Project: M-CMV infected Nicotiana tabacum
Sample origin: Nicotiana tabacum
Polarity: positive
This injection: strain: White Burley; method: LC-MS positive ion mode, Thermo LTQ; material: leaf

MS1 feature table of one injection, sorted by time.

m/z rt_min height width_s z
622.3 2.68 6.7e4 2 -
96.1 2.69 2.8e5 3 -
347.4 2.69 7.8e4 3 1
357.5 2.69 6.6e4 2 -
95.6 2.71 1.3e5 4 -
344.3 2.73 9.7e4 2 1
195.9 2.73 9.4e4 5 -
224.1 2.76 1.4e5 2 -
200.1 2.77 2.6e7 2 1
398.8 2.77 6.0e5 2 -
400.9 2.77 4.4e5 2 1
222.1 2.77 1.6e5 2 1
331.3 2.77 1.3e5 2 1
508.2 2.77 7.3e4 2 1
478.0 2.78 9.7e4 2 -
419.4 2.78 8.5e4 2 1
258.3 2.80 1.7e5 2 1
430.4 2.80 7.8e4 2 1
370.1 2.83 3.4e5 2 1
169.1 2.83 1.5e5 4 1
375.3 2.83 6.6e4 2 1
312.1 2.84 1.5e5 2 -
95.6 2.84 1.2e5 7 -
317.2 2.84 6.5e4 2 1
252.2 2.85 8.3e4 2 1
257.2 2.85 7.7e4 2 -
420.2 2.86 1.8e5 2 1
425.3 2.86 6.7e4 2 1
188.1 2.87 9.5e4 2 1
288.1 2.88 2.0e5 2 1
293.2 2.88 6.6e4 2 1
388.3 2.89 8.6e4 2 1
204.1 2.90 9.7e4 2 -
700.2 2.90 9.3e4 2 1
312.2 2.91 2.0e5 2 1
302.4 2.91 8.7e4 2 -
317.2 2.91 6.5e4 2 -
217.2 2.92 1.4e5 2 1
365.2 2.96 2.3e5 2 1
360.2 2.96 1.2e5 2 1
